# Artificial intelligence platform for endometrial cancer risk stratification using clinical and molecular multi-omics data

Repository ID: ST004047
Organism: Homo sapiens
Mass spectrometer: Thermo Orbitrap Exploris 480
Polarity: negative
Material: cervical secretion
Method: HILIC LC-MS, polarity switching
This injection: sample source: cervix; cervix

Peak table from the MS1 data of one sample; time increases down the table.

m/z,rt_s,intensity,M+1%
235.039,87,2.3e5,-
774.544,88,2.5e6,50
232.925,88,2.4e6,-
772.529,88,1.9e6,55
133.014,88,1.8e6,-
297.244,88,1.1e6,-
221.155,88,9.6e5,-
498.289,88,8.9e5,-
123.979,88,8.6e5,-
196.994,88,7.8e5,-
113.036,88,5.5e5,-
277.217,88,5.5e5,-
493.390,88,5.3e5,-
443.171,88,4.9e5,-
213.113,88,4.6e5,-
127.040,88,4.4e5,-
399.252,88,4.1e5,-
876.611,88,3.9e5,-
197.057,88,3.7e5,-
144.046,88,3.4e5,-
215.023,88,3.3e5,-
178.984,88,3.2e5,-
180.993,88,3.0e5,-
351.219,88,3.0e5,-
220.034,88,2.5e5,-
460.282,89,2.9e6,25
132.049,89,1.6e6,-
236.105,89,1.4e6,-
135.045,89,9.7e5,-
360.239,89,7.4e5,-
180.016,89,7.4e5,-
482.349,89,7.4e5,-
199.134,89,7.2e5,-
329.234,89,6.5e5,-
132.924,89,6.3e5,-
173.036,89,5.3e5,-
442.256,89,5.2e5,-
465.358,89,5.2e5,-
225.056,89,5.1e5,-
617.476,89,4.8e5,-
126.929,89,4.3e5,-
151.040,89,4.3e5,-
233.924,89,4.0e5,-
160.025,89,3.9e5,-
294.180,89,3.8e5,-
254.907,89,3.8e5,-
618.482,89,3.8e5,-
421.227,89,3.6e5,-
204.088,89,3.3e5,-
157.051,89,3.2e5,-
201.150,89,3.2e5,-
443.316,89,3.1e5,-
215.093,89,2.9e5,-
262.094,89,2.9e5,-
255.215,89,2.9e5,-
198.041,89,2.9e5,-
82.030,89,2.8e5,-
393.313,89,2.8e5,-
172.098,89,2.7e5,-
179.071,89,2.5e5,-
164.035,89,2.4e5,-
158.061,89,2.3e5,-
768.554,89,2.1e5,-
595.494,89,2.2e6,33
241.072,89,1.5e6,-
102.020,89,1.3e6,-
200.129,89,8.4e5,-
74.025,89,6.9e5,-
340.203,89,5.7e5,-
176.002,89,5.0e5,-
95.976,89,4.5e5,-
119.050,89,3.9e5,-
126.020,89,3.8e5,-
110.025,89,3.7e5,-
545.421,89,3.7e5,-
142.051,89,3.6e5,-
225.113,89,3.3e5,-
215.165,89,3.1e5,-
249.018,89,3.0e5,-
137.036,89,2.8e5,-
307.097,89,2.7e5,-
167.046,89,2.6e5,-
77.040,89,2.5e5,-
162.020,89,2.5e5,-
198.114,89,2.4e5,-
172.958,90,2.0e6,-
313.239,90,1.8e6,15
124.972,90,1.8e6,-
593.479,90,1.6e6,-
824.581,90,1.2e6,66
112.015,90,1.2e6,-
179.035,90,1.1e6,-
130.944,90,1.1e6,-
776.559,90,1.0e6,-
328.185,90,7.3e5,-
228.124,90,7.0e5,-
362.255,90,6.0e5,-
166.014,90,5.3e5,-
779.579,90,5.2e5,-
519.406,90,5.2e5,-
130.015,90,4.8e5,-
131.035,90,4.8e5,-
198.020,90,4.8e5,-
169.087,90,4.7e5,-
163.040,90,4.6e5,-
211.000,90,3.9e5,-
227.129,90,3.8e5,-
491.374,90,3.8e5,-
138.031,90,3.7e5,-
770.512,90,3.7e5,-
492.310,90,3.5e5,-
314.928,90,3.5e5,-
878.627,90,3.4e5,-
204.045,90,3.4e5,-
112.040,90,3.2e5,-
592.466,90,3.2e5,-
280.622,90,3.2e5,-
327.218,90,3.1e5,-
250.145,90,3.1e5,-
760.528,90,3.1e5,-
909.550,90,3.0e5,-
201.124,90,2.9e5,-
93.035,90,2.8e5,-
499.293,90,2.8e5,-
298.156,90,2.8e5,-
309.206,90,2.7e5,-
308.187,90,2.6e5,-
299.077,90,2.3e5,-
201.113,91,1.8e6,-
113.024,91,1.5e6,-
121.032,91,1.5e6,-
128.035,91,1.4e6,-
187.134,91,1.4e6,-
98.025,91,1.3e6,-
145.087,91,1.2e6,-
154.947,91,1.1e6,-
183.103,91,9.8e5,-
539.432,91,9.1e5,-
818.569,91,8.8e5,42
256.961,91,8.0e5,-
890.591,91,6.6e5,64
147.045,91,5.2e5,-
290.118,91,4.6e5,-
116.035,91,4.3e5,-
471.350,91,4.3e5,-
136.892,91,4.1e5,-
254.140,91,3.8e5,-
326.234,91,3.8e5,-
93.973,91,3.6e5,-
123.975,91,3.6e5,-
761.532,91,3.3e5,-
292.891,91,3.3e5,-
124.040,91,3.1e5,-
200.174,91,3.1e5,-
105.019,91,3.1e5,-
244.083,91,3.0e5,-
173.082,91,3.0e5,-
205.036,91,2.9e5,-
88.040,91,2.8e5,-
158.976,91,2.8e5,-
185.155,91,2.7e5,-
185.082,91,2.5e5,-
287.223,91,2.5e5,-
254.961,91,2.4e5,-
159.030,91,2.4e5,-
134.047,91,2.5e6,-
157.087,91,1.8e6,-
892.607,91,1.7e6,57
270.208,91,1.4e6,23
134.895,91,9.6e5,-
103.040,91,8.4e5,-
176.007,91,7.4e5,-
187.098,91,7.3e5,-
158.939,91,5.2e5,-
223.110,91,5.0e5,-
468.333,91,4.9e5,-
850.596,91,4.3e5,81
189.031,91,4.0e5,-
342.265,91,3.5e5,-
124.980,91,3.5e5,-
284.114,91,3.5e5,-
132.082,91,3.4e5,-
176.072,91,3.4e5,-
211.098,91,3.2e5,-
177.041,91,2.8e5,-
485.327,91,2.7e5,-
356.244,91,2.5e5,-
75.009,92,2.8e6,-
309.171,92,2.4e6,-
135.971,92,8.7e5,-
119.978,92,6.7e5,-
141.924,92,4.1e5,-
615.461,92,3.4e5,-
428.303,92,2.7e5,-
264.111,92,2.3e5,-
852.612,93,1.3e6,58
470.349,93,9.9e5,-
162.077,93,6.6e5,-
291.048,93,5.7e5,-
111.031,93,5.5e5,-
